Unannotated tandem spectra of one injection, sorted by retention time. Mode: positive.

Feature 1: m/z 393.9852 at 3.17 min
(86.0543, 5)  (91.0108, 12)  (102.9886, 19)  (103.0054, 11)  (105.0197, 11)  (129.0076, 6)  (153.9980, 9)  (155.0002, 15)  (156.0087, 23)  (157.0160, 7)  (166.0050, 5)  (166.9943, 6)  (168.0049, 21)  (169.0112, 7)  (179.9962, 8)  (184.9987, 6)  (195.0272, 5)  (234.0387, 8)  (243.9937, 6)  (258.0032, 10)  (288.0051, 6)  (291.9986, 29)  (303.9947, 66)  (304.9973, 16)  (315.9859, 43)  (316.9905, 9)  (329.9976, 18)  (331.9753, 6)  (333.9874, 70)  (334.9909, 12)  (345.9892, 6)  (348.0121, 6)  (357.9874, 12)  (375.9881, 7)  (392.0548, 24)  (393.9863, 100)

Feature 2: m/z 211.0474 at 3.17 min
(84.9173, 1)  (86.0555, 15)  (87.0635, 2)  (98.0125, 5)  (99.0185, 1)  (102.9204, 2)  (114.0342, 2)  (115.0509, 2)  (118.8877, 1)  (123.0430, 2)  (137.0070, 1)  (138.0651, 5)  (139.9769, 1)  (140.0784, 1)  (148.0085, 2)  (152.9949, 2)  (154.0013, 6)  (154.0324, 2)  (155.0078, 2)  (155.0835, 2)  (156.0090, 1)  (157.0070, 1)  (164.0342, 1)  (166.0484, 3)  (167.0724, 1)  (182.0049, 2)  (182.0298, 1)  (183.0050, 1)  (183.0663, 4)  (184.9878, 1)  (185.0579, 2)  (193.0941, 2)  (194.0646, 1)  (194.9818, 1)  (195.0522, 1)  (211.0465, 100)

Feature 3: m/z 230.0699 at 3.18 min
(86.0561, 76)  (87.0605, 5)  (99.0339, 20)  (132.0409, 100)  (133.0433, 5)  (181.0150, 9)  (184.0854, 10)  (230.0679, 5)

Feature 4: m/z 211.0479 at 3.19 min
(84.9195, 2)  (86.0567, 2)  (98.0148, 9)  (99.0176, 2)  (99.0526, 1)  (100.0301, 1)  (112.0254, 1)  (114.0329, 1)  (135.0166, 2)  (137.0042, 1)  (138.0667, 6)  (140.0816, 1)  (144.9481, 1)  (150.9720, 1)  (152.9945, 2)  (153.0322, 1)  (154.0029, 5)  (155.0150, 1)  (155.0818, 3)  (164.0263, 1)  (166.0398, 1)  (168.0547, 3)  (177.9708, 1)  (182.0396, 2)  (183.0658, 12)  (183.9811, 1)  (184.9900, 1)  (189.9674, 2)  (192.0698, 1)  (192.9899, 1)  (193.0576, 1)  (194.0251, 1)  (195.9837, 1)  (211.0476, 100)

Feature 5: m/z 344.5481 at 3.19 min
(84.0050, 9)  (101.0246, 6)  (115.0334, 7)  (120.0252, 9)  (125.0493, 4)  (129.9912, 23)  (137.0443, 5)  (138.0155, 10)  (147.0085, 22)  (148.0098, 4)  (151.0102, 4)  (151.0553, 12)  (153.0322, 51)  (169.0235, 6)  (178.0276, 6)  (188.0550, 4)  (193.0787, 25)  (194.0791, 4)  (206.0084, 5)  (209.0509, 48)  (221.0639, 60)  (222.0663, 12)  (226.9958, 21)  (228.0001, 6)  (244.0170, 33)  (244.0427, 5)  (249.0458, 100)  (250.0500, 14)  (251.0463, 5)  (294.0461, 6)  (298.0130, 5)  (300.9995, 4)  (343.0040, 5)

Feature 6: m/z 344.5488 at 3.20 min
(84.0031, 11)  (101.0238, 7)  (116.0168, 5)  (129.9917, 8)  (130.9937, 7)  (137.0452, 6)  (138.0158, 10)  (144.0160, 8)  (147.0096, 16)  (148.0142, 9)  (149.0018, 6)  (150.0065, 5)  (151.0170, 9)  (151.0540, 19)  (153.0301, 41)  (156.0123, 5)  (169.0561, 7)  (178.0276, 7)  (180.0021, 6)  (193.0793, 23)  (206.0076, 7)  (207.0553, 5)  (209.0538, 22)  (221.0652, 59)  (222.0636, 7)  (223.0855, 7)  (226.9977, 20)  (234.0410, 14)  (244.0189, 20)  (249.0465, 100)  (250.0495, 13)  (251.0547, 6)  (298.0136, 6)  (327.0221, 5)  (333.1113, 5)  (343.0058, 14)

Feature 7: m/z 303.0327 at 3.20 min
(79.0154, 6)  (80.0110, 5)  (84.0054, 24)  (99.0356, 9)  (110.0211, 5)  (115.9832, 5)  (118.0083, 13)  (129.0074, 14)  (129.9881, 60)  (130.0034, 28)  (130.9915, 8)  (132.0235, 14)  (137.0283, 5)  (143.0086, 15)  (144.0126, 12)  (145.9926, 36)  (147.0088, 18)  (155.0699, 8)  (159.0193, 32)  (165.0618, 7)  (169.9798, 8)  (187.0065, 6)  (187.9854, 100)  (188.9874, 14)  (205.0011, 35)  (218.2628, 6)  (224.2368, 6)  (226.9942, 6)  (229.9962, 9)  (257.0579, 18)  (258.0326, 9)  (261.0133, 6)  (263.9725, 5)  (269.9328, 6)  (274.0703, 19)  (300.9672, 7)

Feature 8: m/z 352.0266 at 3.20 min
(81.0295, 8)  (86.0583, 14)  (116.0148, 20)  (117.0183, 7)  (125.0504, 10)  (128.0043, 6)  (130.9874, 6)  (137.0425, 12)  (143.0155, 5)  (157.0235, 6)  (162.0250, 6)  (174.0472, 9)  (175.0188, 6)  (179.0315, 32)  (184.9849, 9)  (193.0421, 8)  (195.0273, 8)  (205.0386, 14)  (206.9897, 6)  (211.0045, 6)  (215.9950, 6)  (221.0304, 8)  (235.0033, 100)  (235.9947, 13)  (244.0182, 5)  (250.9650, 6)  (255.9584, 11)  (261.0303, 5)  (290.0409, 7)  (306.0443, 6)  (311.0052, 7)  (314.9515, 5)  (349.9924, 6)  (350.0290, 6)  (350.0547, 7)  (352.0252, 47)

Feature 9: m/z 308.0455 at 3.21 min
(118.9925, 5)  (122.9869, 8)  (127.0525, 10)  (136.0128, 73)  (137.0149, 5)  (164.9798, 32)  (181.9979, 100)  (182.9997, 11)  (262.0631, 5)

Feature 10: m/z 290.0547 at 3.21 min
(137.0079, 2)  (148.0199, 5)  (164.0061, 5)  (165.0139, 2)  (167.9762, 4)  (176.0010, 6)  (203.9850, 6)  (204.9922, 8)  (220.0440, 2)  (247.0180, 9)  (248.0261, 43)  (249.0296, 2)  (251.0399, 2)  (262.0799, 3)  (288.0365, 4)  (290.0542, 100)

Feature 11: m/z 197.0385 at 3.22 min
(81.0330, 3)  (86.0561, 2)  (98.0160, 8)  (100.0179, 2)  (100.0288, 5)  (110.9732, 3)  (111.9760, 2)  (123.0656, 4)  (124.0389, 5)  (124.0527, 3)  (125.0589, 2)  (134.0339, 2)  (136.0453, 2)  (141.0734, 3)  (149.0295, 2)  (153.0697, 3)  (154.0013, 16)  (155.0114, 4)  (158.9326, 2)  (169.0589, 9)  (178.0355, 2)  (179.0309, 1)  (180.0189, 3)  (197.0377, 100)

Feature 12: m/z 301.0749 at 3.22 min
(81.0318, 5)  (83.0215, 8)  (84.0050, 29)  (85.0597, 5)  (101.0240, 9)  (129.0076, 26)  (129.9902, 100)  (130.9920, 12)  (147.0102, 60)  (148.0110, 6)  (155.0733, 19)  (156.0756, 10)  (172.0904, 11)  (187.9828, 8)  (257.0490, 4)  (283.0731, 5)  (301.0765, 6)

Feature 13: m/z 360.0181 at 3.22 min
(102.9893, 12)  (115.0008, 12)  (116.0168, 16)  (128.0045, 17)  (138.9929, 10)  (141.0067, 11)  (155.0009, 30)  (156.0089, 37)  (166.9949, 21)  (168.0023, 44)  (169.0053, 11)  (170.0199, 12)  (179.9975, 30)  (181.0021, 18)  (182.0126, 16)  (183.9895, 17)  (185.0007, 21)  (195.9873, 14)  (198.0027, 11)  (213.9875, 11)  (236.0364, 16)  (254.0404, 19)  (258.0303, 23)  (270.0247, 54)  (271.0280, 13)  (282.0190, 49)  (283.0172, 17)  (296.0262, 12)  (300.0191, 78)  (311.9984, 17)  (313.0152, 13)  (314.0327, 25)  (324.0110, 14)  (342.0122, 21)  (357.9713, 12)  (360.0154, 100)

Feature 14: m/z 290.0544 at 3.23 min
(110.0190, 4)  (148.0210, 6)  (149.0229, 3)  (164.0065, 3)  (167.9763, 6)  (176.0016, 8)  (203.9854, 8)  (204.9906, 11)  (208.0526, 3)  (242.0587, 3)  (247.0167, 4)  (248.0274, 62)  (249.0306, 5)  (262.0664, 3)  (288.0418, 6)  (290.0553, 100)

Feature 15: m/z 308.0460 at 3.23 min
(103.0045, 7)  (106.9961, 4)  (120.0242, 5)  (122.9878, 15)  (127.0537, 10)  (136.0143, 85)  (149.0249, 4)  (156.9901, 7)  (160.0139, 4)  (164.9805, 41)  (165.0221, 5)  (172.0074, 10)  (173.0079, 4)  (175.0093, 4)  (181.9968, 100)  (196.0499, 4)  (201.0470, 4)  (212.0110, 8)  (215.9455, 5)  (215.9821, 8)  (216.9825, 17)  (218.0603, 5)  (235.0178, 5)  (245.9907, 5)  (257.9942, 6)  (261.9785, 4)  (262.0204, 6)  (262.0563, 9)  (262.9960, 5)  (264.0248, 6)  (306.0438, 37)  (306.0774, 9)

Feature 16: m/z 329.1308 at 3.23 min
(84.0427, 51)  (85.0639, 3)  (86.0562, 8)  (95.0421, 4)  (111.0560, 4)  (113.9985, 3)  (126.0718, 9)  (129.0421, 41)  (130.0258, 17)  (131.0253, 4)  (133.0453, 3)  (145.9968, 3)  (147.0440, 27)  (151.0612, 3)  (159.0155, 3)  (168.0602, 34)  (178.0660, 3)  (183.0984, 4)  (183.9938, 3)  (190.0071, 4)  (196.0500, 5)  (210.9829, 4)  (213.9951, 5)  (233.9946, 3)  (238.9657, 3)  (260.9122, 3)  (266.1255, 6)  (285.0333, 8)  (285.0920, 7)  (286.0194, 3)  (307.9709, 4)  (309.9955, 3)  (311.1307, 5)  (327.0065, 5)  (327.0753, 10)  (329.1300, 100)

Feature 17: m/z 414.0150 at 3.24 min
(86.0557, 6)  (112.0125, 14)  (116.0156, 9)  (120.9725, 5)  (130.0059, 33)  (136.0488, 16)  (144.0153, 10)  (145.9930, 13)  (148.0072, 5)  (156.0098, 6)  (168.0054, 19)  (168.9980, 37)  (169.9832, 8)  (170.0153, 7)  (172.0536, 15)  (173.0474, 8)  (182.0340, 28)  (183.0075, 10)  (183.0319, 11)  (187.9863, 34)  (211.0476, 7)  (214.9821, 23)  (227.0367, 8)  (228.9946, 7)  (229.0485, 7)  (247.0262, 5)  (298.9898, 15)  (340.0496, 18)  (341.0492, 6)  (342.0626, 9)  (368.0294, 29)  (369.0318, 7)  (370.0396, 9)  (386.0309, 50)  (387.0291, 7)  (414.0138, 100)

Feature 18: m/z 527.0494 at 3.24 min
(166.0092, 4)  (171.9973, 15)  (184.9630, 5)  (199.9797, 100)  (200.9827, 13)  (229.0506, 19)  (271.0214, 27)  (272.0235, 4)  (299.0037, 38)  (300.0074, 5)

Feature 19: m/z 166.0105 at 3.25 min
(82.0260, 31)  (83.0288, 5)  (91.0105, 13)  (95.0163, 5)  (96.0362, 45)  (97.0376, 7)  (97.0534, 5)  (103.0081, 14)  (111.0656, 100)  (114.0397, 8)  (120.0256, 94)  (121.0434, 7)  (122.0276, 12)  (123.0355, 11)  (130.9816, 5)  (134.0181, 5)  (135.0150, 5)  (137.0416, 10)  (138.0646, 94)  (139.0587, 8)  (139.0706, 8)  (143.9320, 6)  (145.0093, 4)  (146.9685, 4)  (147.0259, 16)  (148.0260, 4)  (148.9541, 10)  (149.0025, 6)  (149.0363, 5)  (150.0117, 4)  (166.0090, 13)

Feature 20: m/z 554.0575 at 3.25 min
(84.0049, 11)  (86.0567, 23)  (101.0233, 13)  (120.0249, 15)  (154.0522, 38)  (182.0347, 13)  (195.0235, 8)  (208.9980, 4)  (215.0399, 8)  (217.0387, 4)  (229.0507, 5)  (245.0023, 100)  (246.0046, 14)  (253.0753, 10)  (281.0582, 9)  (314.0430, 4)  (342.0288, 15)  (427.0766, 7)  (455.0573, 19)  (456.0538, 5)  (535.0667, 4)

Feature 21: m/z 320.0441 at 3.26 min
(74.9900, 4)  (102.0079, 8)  (116.0168, 9)  (148.9584, 17)  (165.9777, 79)  (166.9794, 5)  (180.0919, 16)  (191.9875, 12)  (210.0919, 19)  (219.9686, 6)  (256.0757, 100)  (257.0760, 17)  (287.0210, 13)  (288.0270, 4)  (302.0432, 6)  (315.0045, 9)  (320.0411, 8)

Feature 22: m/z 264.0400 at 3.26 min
(99.0346, 4)  (120.0248, 100)  (121.0259, 4)  (130.0079, 6)  (130.9884, 5)  (148.9928, 6)  (166.0109, 55)  (167.0156, 10)  (181.0601, 4)

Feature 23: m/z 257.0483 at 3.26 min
(79.0171, 2)  (92.0071, 3)  (109.0241, 2)  (111.0501, 2)  (119.0301, 4)  (121.0159, 3)  (123.0340, 3)  (125.9955, 2)  (133.0110, 4)  (140.9627, 3)  (142.0128, 4)  (151.0186, 4)  (152.0392, 9)  (156.9902, 2)  (170.0222, 2)  (171.0284, 2)  (175.9409, 2)  (188.9815, 4)  (198.0206, 31)  (199.0274, 5)  (200.9524, 4)  (207.0088, 5)  (209.0145, 2)  (210.0921, 3)  (210.9438, 2)  (211.0239, 3)  (213.0406, 2)  (216.0083, 2)  (226.0456, 3)  (227.0539, 13)  (227.9954, 4)  (228.0539, 5)  (230.0091, 3)  (237.9863, 3)  (239.0466, 13)  (257.0486, 100)

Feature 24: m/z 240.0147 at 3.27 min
(95.9990, 5)  (141.9830, 5)  (152.0386, 14)  (198.0231, 100)  (199.0265, 10)

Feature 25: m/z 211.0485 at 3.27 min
(86.0567, 8)  (94.0198, 3)  (98.0147, 6)  (110.0143, 1)  (114.0434, 1)  (123.0365, 1)  (125.0149, 1)  (126.0209, 1)  (127.0293, 1)  (136.0463, 1)  (137.0093, 1)  (138.0636, 1)  (140.9871, 2)  (147.1877, 1)  (154.0022, 3)  (155.0853, 1)  (156.0891, 1)  (165.0647, 1)  (166.9817, 1)  (174.0198, 1)  (174.8090, 2)  (183.0661, 7)  (184.9890, 2)  (185.0834, 1)  (191.9421, 2)  (192.9876, 1)  (194.0357, 1)  (200.9872, 1)  (211.0486, 100)

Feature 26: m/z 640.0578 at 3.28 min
(116.0174, 25)  (146.0045, 4)  (154.0522, 16)  (173.9870, 13)  (182.0368, 5)  (183.0666, 44)  (184.0701, 7)  (191.9900, 65)  (192.9898, 6)  (201.9689, 13)  (211.0488, 58)  (212.0512, 9)  (219.9728, 46)  (220.9751, 8)  (229.0515, 14)  (263.0201, 13)  (281.0585, 5)  (287.0208, 100)  (288.0234, 13)  (315.0036, 60)  (316.0040, 11)  (326.0603, 96)  (327.0627, 13)  (360.0285, 53)  (361.0321, 10)  (412.0110, 73)  (413.0146, 18)  (497.0612, 7)  (525.0472, 16)  (526.0485, 8)

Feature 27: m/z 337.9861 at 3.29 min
(86.0575, 4)  (117.0141, 5)  (120.0201, 5)  (130.0050, 12)  (130.9886, 4)  (131.0094, 5)  (142.0063, 4)  (143.9791, 27)  (145.9900, 8)  (170.9898, 8)  (171.9951, 6)  (198.9947, 5)  (205.0066, 5)  (217.9988, 4)  (222.0296, 13)  (246.0137, 10)  (257.9743, 6)  (259.9904, 24)  (268.0150, 14)  (273.9996, 53)  (275.0009, 11)  (290.9737, 4)  (292.0015, 12)  (304.9663, 14)  (319.9843, 100)  (320.9875, 16)  (336.0242, 5)  (337.9857, 18)

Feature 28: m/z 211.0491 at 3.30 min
(86.0560, 11)  (98.0104, 2)  (115.0002, 7)  (138.0658, 8)  (139.9812, 3)  (140.9945, 2)  (141.9986, 4)  (154.0028, 5)  (165.9854, 3)  (166.9822, 8)  (167.9902, 14)  (168.9997, 51)  (170.0006, 8)  (182.9727, 2)  (183.0660, 5)  (184.9851, 5)  (190.0043, 2)  (191.9823, 9)  (192.9882, 51)  (193.9939, 7)  (211.0488, 100)

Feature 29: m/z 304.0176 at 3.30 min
(105.0207, 4)  (117.0146, 5)  (119.0178, 5)  (128.0034, 5)  (130.0114, 4)  (132.0180, 4)  (138.0669, 7)  (153.0298, 11)  (170.9880, 11)  (171.9893, 6)  (183.9918, 13)  (186.0056, 6)  (188.0614, 12)  (191.0326, 7)  (229.9779, 100)  (230.9802, 10)  (234.0437, 8)  (258.0332, 6)  (286.0151, 47)  (287.0178, 11)  (302.0433, 10)

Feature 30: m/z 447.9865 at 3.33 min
(86.0587, 15)  (112.0111, 11)  (116.0171, 18)  (118.0136, 10)  (130.0057, 47)  (130.9903, 11)  (136.0117, 14)  (144.0141, 16)  (145.9931, 18)  (146.0333, 9)  (153.9942, 11)  (154.9952, 10)  (158.0273, 14)  (168.0054, 55)  (169.0000, 43)  (170.0201, 26)  (172.0321, 14)  (183.0070, 11)  (187.9859, 32)  (193.0088, 14)  (206.0253, 23)  (207.0204, 16)  (214.9880, 22)  (216.0053, 30)  (216.9994, 20)  (220.9956, 21)  (229.0459, 9)  (254.9987, 13)  (261.0036, 9)  (298.9897, 21)  (374.0189, 18)  (401.9980, 28)  (403.0042, 13)  (420.0033, 53)  (421.0036, 13)  (447.9871, 100)

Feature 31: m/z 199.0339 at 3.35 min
(76.9808, 1)  (80.0107, 2)  (91.0138, 4)  (95.0170, 1)  (107.0118, 1)  (108.0191, 10)  (109.0201, 3)  (113.9927, 1)  (117.0025, 1)  (121.0201, 5)  (122.0286, 3)  (122.9923, 1)  (126.9039, 1)  (128.0037, 1)  (128.8890, 1)  (129.0097, 1)  (139.0222, 2)  (142.0807, 1)  (146.8947, 1)  (152.0386, 1)  (153.9920, 1)  (154.0736, 1)  (154.9996, 1)  (156.0347, 2)  (158.0285, 1)  (163.0755, 1)  (166.9980, 1)  (170.0609, 1)  (177.8761, 1)  (179.9938, 2)  (180.9942, 1)  (181.0769, 1)  (182.0166, 1)  (183.0080, 3)  (184.0188, 1)  (199.0343, 100)

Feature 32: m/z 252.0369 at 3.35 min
(123.0357, 82)  (124.0373, 8)  (130.0062, 100)  (131.0092, 8)  (135.0226, 4)  (180.9934, 5)  (211.0425, 4)  (252.0379, 61)

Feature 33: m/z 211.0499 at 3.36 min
(77.0000, 2)  (86.0183, 1)  (86.0374, 1)  (86.0577, 10)  (87.0521, 1)  (87.0686, 2)  (98.0159, 7)  (98.9998, 2)  (110.0181, 1)  (114.0384, 3)  (126.0192, 2)  (127.0330, 3)  (128.9614, 1)  (132.0106, 1)  (137.0347, 1)  (138.0666, 2)  (139.0730, 1)  (139.9865, 1)  (145.9239, 2)  (146.9981, 2)  (154.0048, 5)  (155.0072, 1)  (155.0832, 2)  (155.9849, 1)  (163.0505, 4)  (168.0861, 2)  (168.9924, 3)  (176.9479, 2)  (179.9961, 2)  (183.0657, 5)  (188.9983, 2)  (192.9895, 1)  (193.9885, 1)  (194.0348, 2)  (194.9595, 1)  (211.0505, 100)

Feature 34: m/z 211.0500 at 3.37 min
(86.0564, 12)  (87.0578, 1)  (87.9125, 1)  (93.0086, 1)  (98.0148, 6)  (99.0363, 1)  (114.0404, 6)  (125.0150, 1)  (125.0423, 1)  (127.0289, 1)  (132.9911, 1)  (137.0065, 1)  (137.0468, 1)  (137.9557, 1)  (138.0641, 2)  (140.0807, 1)  (141.0111, 1)  (144.0166, 1)  (148.0067, 1)  (154.0065, 5)  (155.0830, 2)  (164.0314, 1)  (166.0497, 1)  (167.0717, 1)  (168.0663, 1)  (168.9979, 1)  (169.0627, 1)  (175.9549, 1)  (175.9915, 1)  (179.9792, 1)  (183.0681, 4)  (185.0894, 1)  (187.9837, 1)  (193.9922, 1)  (194.0304, 1)  (211.0498, 100)

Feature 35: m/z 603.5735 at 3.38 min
(84.0051, 10)  (86.0563, 16)  (101.0229, 6)  (120.0259, 25)  (136.0142, 26)  (154.0526, 51)  (155.0120, 13)  (167.0416, 7)  (182.0354, 18)  (183.0358, 6)  (183.0712, 5)  (195.0230, 7)  (199.0172, 19)  (217.0367, 23)  (227.0009, 33)  (229.0158, 14)  (230.0104, 65)  (245.0155, 15)  (247.0140, 7)  (253.0777, 13)  (281.0599, 18)  (326.0234, 9)  (337.0692, 6)  (342.0277, 16)  (344.0289, 100)  (345.0300, 18)  (365.0561, 12)  (368.0639, 14)  (427.0822, 8)  (455.0658, 21)  (456.0611, 5)  (472.0846, 8)  (555.0835, 5)  (583.0636, 58)  (584.0687, 21)  (594.0582, 5)

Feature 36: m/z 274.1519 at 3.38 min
(80.0124, 2)  (88.0361, 8)  (90.0151, 2)  (95.0428, 2)  (102.0429, 3)  (104.9872, 2)  (106.0393, 3)  (112.9790, 2)  (117.0208, 1)  (128.0066, 2)  (133.0177, 3)  (146.9850, 2)  (149.0441, 1)  (158.9970, 2)  (160.0059, 2)  (172.0013, 2)  (172.9987, 1)  (173.0253, 1)  (184.9839, 1)  (186.9395, 1)  (187.0524, 1)  (203.0639, 4)  (204.1068, 2)  (205.9607, 1)  (219.0281, 1)  (228.0314, 8)  (228.1050, 1)  (229.0396, 2)  (230.1438, 1)  (246.0558, 1)  (249.0033, 1)  (256.1153, 1)  (256.1434, 5)  (257.1660, 2)  (263.0060, 1)  (274.1516, 100)

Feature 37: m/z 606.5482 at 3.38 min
(84.0056, 6)  (86.0578, 18)  (101.0231, 8)  (120.0262, 18)  (136.0147, 46)  (154.0538, 51)  (155.0112, 16)  (155.0557, 7)  (167.0453, 6)  (182.0363, 18)  (195.0243, 8)  (199.0184, 12)  (212.9899, 8)  (217.0380, 19)  (227.0009, 32)  (229.0164, 9)  (230.0105, 91)  (231.0140, 12)  (245.0202, 9)  (253.0791, 13)  (281.0611, 20)  (326.0240, 10)  (337.0747, 15)  (342.0288, 22)  (344.0283, 100)  (345.0298, 20)  (365.0565, 18)  (366.0601, 10)  (368.0593, 6)  (427.0806, 7)  (432.0612, 8)  (455.0639, 19)  (456.0656, 6)  (472.0287, 7)  (583.0649, 52)  (584.0668, 21)

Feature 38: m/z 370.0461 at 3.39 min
(86.0566, 15)  (159.9797, 12)  (177.9813, 55)  (178.9841, 4)  (183.0679, 14)  (187.9609, 7)  (205.9637, 38)  (206.9703, 5)  (211.0515, 12)  (229.0532, 77)  (230.0565, 8)  (273.0137, 100)  (274.0156, 13)  (300.9956, 76)  (301.9972, 9)

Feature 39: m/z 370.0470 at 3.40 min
(86.0567, 13)  (159.9788, 10)  (177.9814, 51)  (183.0675, 17)  (187.9624, 7)  (205.9636, 31)  (211.0501, 9)  (229.0534, 80)  (230.0564, 10)  (242.0312, 4)  (273.0135, 100)  (274.0154, 15)  (300.9960, 86)  (301.9997, 13)

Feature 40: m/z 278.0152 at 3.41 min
(85.0268, 19)  (86.0562, 5)  (120.0259, 100)  (121.0295, 10)  (166.0118, 35)  (232.0337, 7)

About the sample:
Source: Escherichia coli
Mass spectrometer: maXis 4G
Study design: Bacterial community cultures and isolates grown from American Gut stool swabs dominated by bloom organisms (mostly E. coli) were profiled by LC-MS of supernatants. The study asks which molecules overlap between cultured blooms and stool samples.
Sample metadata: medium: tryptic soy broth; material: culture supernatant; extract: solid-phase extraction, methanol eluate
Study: AMG Bloom Attack
